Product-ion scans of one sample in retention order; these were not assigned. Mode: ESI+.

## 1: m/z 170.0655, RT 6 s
M/Z:
103.963; 102.954; 112.962; 100.958; 122.943; 103.990; 156.898; 116.949
Int.:
999; 837; 444; 322; 272; 160; 104; 87

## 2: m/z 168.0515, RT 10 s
M/Z:
110.959; 102.955; 120.943; 100.953; 129.034; 123.042; 101.098; 152.054
Int.:
999; 624; 506; 325; 134; 118; 98; 88

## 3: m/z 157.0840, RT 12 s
M/Z:
100.952; 122.949; 124.969; 102.956; 115.974; 145.970; 112.979; 130.053; 136.941
Int.:
999; 525; 337; 277; 105; 103; 95; 94; 84

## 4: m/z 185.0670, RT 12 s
M/Z:
100.957; 102.940; 123.078; 130.918; 101.958; 102.005; 115.873; 122.915; 101.109; 166.144; 101.046; 152.944; 174.135
Int.:
999; 256; 170; 138; 89; 76; 56; 45; 40; 31; 26; 26; 24

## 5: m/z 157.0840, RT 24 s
M/Z:
110.964; 100.958; 120.946; 108.964; 108.844; 120.978; 124.976; 105.032
Int.:
999; 334; 321; 311; 125; 88; 80; 71

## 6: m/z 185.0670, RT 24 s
M/Z:
100.957; 101.956; 102.941; 144.928; 120.959; 112.966; 141.931; 128.965; 126.950; 146.941; 116.094; 101.080; 142.946
Int.:
999; 265; 118; 115; 102; 91; 79; 55; 54; 36; 34; 29; 25

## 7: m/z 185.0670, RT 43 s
M/Z:
100.958; 102.935; 104.932; 118.970; 118.914; 115.041; 101.956; 126.938; 122.976; 116.972; 101.077; 102.891
Int.:
999; 144; 141; 136; 96; 68; 66; 57; 37; 31; 28; 20

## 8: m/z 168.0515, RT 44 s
M/Z:
102.957; 102.012; 104.944; 126.960; 125.940; 140.935; 115.050; 161.934; 135.846; 125.982; 108.964; 115.080; 148.992; 125.862; 128.164
Int.:
999; 534; 495; 176; 176; 176; 145; 107; 84; 82; 82; 71; 69; 65; 64

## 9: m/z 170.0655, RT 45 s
M/Z:
106.966; 102.952; 100.956; 134.903; 123.930; 121.100; 142.934; 109.084; 110.944; 107.089; 155.832
Int.:
999; 319; 310; 295; 254; 136; 118; 90; 69; 60; 52

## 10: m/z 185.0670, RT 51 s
M/Z:
100.957; 102.092; 102.949; 130.158; 101.956; 120.950; 126.938; 144.927; 101.075
Int.:
999; 124; 101; 83; 53; 48; 34; 30; 22

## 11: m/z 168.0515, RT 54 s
M/Z:
114.946; 132.965; 100.952; 103.962; 116.947; 157.888; 119.852; 160.171; 145.166
Int.:
999; 737; 605; 418; 385; 351; 121; 110; 109

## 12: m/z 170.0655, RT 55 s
M/Z:
105.032; 134.903; 162.913; 129.956; 118.964; 105.096; 100.961; 132.958
Int.:
999; 544; 371; 207; 172; 134; 107; 77

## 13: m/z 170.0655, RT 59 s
M/Z:
102.952; 122.906; 128.056; 140.940; 108.962; 140.181; 163.938; 144.161
Int.:
999; 449; 330; 326; 202; 201; 67; 67

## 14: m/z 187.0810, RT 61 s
M/Z:
100.957; 102.957; 106.965; 103.951; 105.024; 104.954; 121.133; 101.954; 180.904; 112.991; 104.927; 160.923; 101.072
Int.:
999; 246; 217; 116; 90; 55; 54; 53; 52; 30; 28; 27; 23

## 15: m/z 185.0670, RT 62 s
M/Z:
100.956; 101.959; 106.923; 143.974; 142.944; 102.928; 124.991; 122.932; 132.946; 102.960; 101.020; 155.924; 104.037; 116.933; 134.959; 120.954; 128.958; 144.980; 101.084; 109.008
Int.:
999; 269; 215; 159; 145; 89; 75; 60; 52; 51; 45; 45; 38; 37; 36; 35; 28; 26; 25; 24

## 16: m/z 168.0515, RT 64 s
M/Z:
107.087; 103.961; 100.969; 126.959; 101.943; 131.091; 116.020
Int.:
999; 773; 508; 373; 121; 112; 99

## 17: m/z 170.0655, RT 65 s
M/Z:
102.957; 141.931; 130.958; 137.906; 119.899; 124.935; 124.989; 103.087
Int.:
999; 351; 162; 98; 55; 50; 43; 39

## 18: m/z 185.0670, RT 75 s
M/Z:
100.958; 102.947; 101.962; 124.932; 132.960; 109.966; 142.931; 104.926; 122.949; 178.781; 138.952
Int.:
999; 191; 184; 83; 61; 52; 45; 35; 29; 24; 21

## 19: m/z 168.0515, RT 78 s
M/Z:
110.009; 102.953; 115.054; 100.967; 112.875; 114.950; 145.057; 132.161; 130.910; 122.120
Int.:
999; 884; 717; 315; 231; 231; 136; 127; 122; 98

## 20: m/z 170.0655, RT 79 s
M/Z:
102.958; 140.929; 105.035; 119.969; 115.051; 120.952
Int.:
999; 736; 656; 493; 306; 227

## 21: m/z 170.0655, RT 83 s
M/Z:
100.965; 108.965; 135.905; 102.963; 106.969; 157.045; 134.907; 112.971; 132.859; 105.071; 105.865
Int.:
999; 774; 499; 492; 360; 350; 337; 266; 116; 108; 103

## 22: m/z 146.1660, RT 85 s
M/Z:
102.955; 115.052; 112.110; 106.069; 132.892; 110.096; 143.913
Int.:
999; 727; 630; 179; 107; 85; 60

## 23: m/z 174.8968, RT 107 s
M/Z:
123.877; 170.594; 100.799; 121.462; 136.428; 120.410; 161.783; 119.071; 112.825
Int.:
999; 124; 121; 110; 103; 99; 99; 91; 90

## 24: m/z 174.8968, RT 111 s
M/Z:
127.156; 144.829; 133.884
Int.:
999; 907; 826

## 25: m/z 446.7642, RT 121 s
M/Z:
212.853; 214.852; 174.897; 250.813; 213.860; 213.256; 176.893
Int.:
999; 207; 124; 56; 51; 49; 39

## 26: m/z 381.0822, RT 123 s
M/Z:
214.858; 222.989; 212.839; 234.845; 200.917; 272.695; 287.146; 156.152; 187.987; 219.925; 301.703; 131.963; 298.994; 201.185; 160.078; 345.417; 144.127; 208.046; 335.069
Int.:
999; 351; 344; 254; 231; 223; 166; 159; 157; 143; 140; 129; 114; 113; 104; 103; 102; 102; 102

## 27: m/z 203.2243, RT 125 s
M/Z:
112.112; 113.115; 102.946; 111.097; 103.946; 118.033; 167.219; 110.102
Int.:
999; 231; 141; 117; 74; 57; 50; 22

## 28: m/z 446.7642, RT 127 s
M/Z:
212.851; 214.849; 176.891; 289.845; 122.983; 335.803; 125.066; 223.905; 162.961; 336.821; 376.784; 322.847; 152.899; 428.709; 143.969; 174.899; 220.113; 327.915; 170.910
Int.:
999; 412; 118; 105; 96; 92; 82; 70; 68; 61; 60; 59; 59; 55; 43; 41; 36; 33; 20

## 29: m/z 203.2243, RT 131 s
M/Z:
102.943; 112.112; 120.954; 104.943; 109.014; 103.004; 117.057; 113.115; 115.049; 126.964; 131.076; 130.065; 173.884; 118.060; 121.121; 119.082; 100.986; 103.062; 103.940; 132.167; 116.060; 104.011; 126.934; 111.910; 145.888; 156.111; 142.072
Int.:
999; 811; 265; 193; 139; 102; 102; 90; 60; 60; 53; 48; 47; 38; 36; 36; 33; 33; 32; 30; 30; 29; 26; 24; 23; 21; 21

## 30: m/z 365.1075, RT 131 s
M/Z:
202.908; 220.920; 162.959; 136.929; 178.879; 112.989; 197.978; 230.860; 185.047; 208.879; 116.945; 200.921; 184.902; 136.061; 180.956; 203.048; 178.942; 182.967; 154.896; 248.974; 223.878; 125.070; 257.800; 214.932; 188.930; 203.896; 242.873; 244.887; 204.928; 333.949; 202.961; 186.909; 362.779; 270.872; 151.903; 228.863
Int.:
999; 486; 363; 357; 264; 262; 253; 178; 168; 167; 158; 153; 146; 142; 140; 132; 120; 109; 105; 103; 102; 100; 95; 91; 91; 90; 76; 74; 74; 67; 64; 62; 61; 54; 52; 49

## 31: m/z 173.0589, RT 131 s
M/Z:
102.942; 103.012; 128.028; 138.867
Int.:
999; 77; 68; 67

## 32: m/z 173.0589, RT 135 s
M/Z:
102.945; 120.948; 103.941; 105.074; 158.943; 161.085; 129.916; 108.104
Int.:
999; 232; 105; 71; 61; 60; 56; 50

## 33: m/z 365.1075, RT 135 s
M/Z:
202.908; 220.922; 200.923; 186.917; 203.071; 242.888; 151.911; 260.899; 243.883; 136.936; 182.923; 120.951; 188.928; 136.062; 241.866; 279.862; 184.900; 183.910; 240.855; 201.923; 158.875; 288.955; 191.900; 203.024; 119.031; 261.900; 174.967; 232.869; 240.908; 250.863; 102.942; 192.924; 284.940; 234.869; 218.960; 147.064
Int.:
999; 549; 260; 138; 132; 122; 117; 107; 97; 95; 93; 89; 88; 87; 84; 80; 77; 76; 62; 61; 60; 60; 60; 58; 57; 55; 54; 54; 54; 52; 51; 51; 50; 47; 47; 37

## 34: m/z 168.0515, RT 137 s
M/Z:
118.917; 120.952; 103.005; 102.944; 136.890; 104.968; 136.968; 104.868
Int.:
999; 987; 631; 527; 143; 123; 60; 59

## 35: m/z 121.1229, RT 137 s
M/Z:
102.944; 104.939; 106.065; 107.074; 105.098; 103.065
Int.:
999; 492; 152; 86; 51; 27

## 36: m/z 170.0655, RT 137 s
M/Z:
102.944; 104.936; 103.942; 143.919; 136.894; 108.987
Int.:
999; 904; 505; 308; 201; 75

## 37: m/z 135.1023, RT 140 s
M/Z:
102.944; 120.077; 106.067; 102.996; 103.071
Int.:
999; 914; 187; 82; 65

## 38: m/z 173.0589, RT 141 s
M/Z:
102.942; 117.075; 165.942; 134.894; 143.921; 125.845; 144.127; 157.200; 141.092; 115.051; 132.998
Int.:
999; 231; 158; 122; 94; 92; 73; 53; 53; 52; 52

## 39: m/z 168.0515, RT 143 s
M/Z:
102.945; 108.963; 103.943; 142.925; 131.957; 151.863; 109.911; 110.118
Int.:
999; 460; 408; 165; 69; 69; 59; 46

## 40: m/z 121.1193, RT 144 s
M/Z:
102.944; 104.942; 106.066; 103.944; 107.069; 112.051
Int.:
999; 208; 124; 85; 36; 26

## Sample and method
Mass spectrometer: 6530 QTOF/MS
Sample: run type: blank
Project: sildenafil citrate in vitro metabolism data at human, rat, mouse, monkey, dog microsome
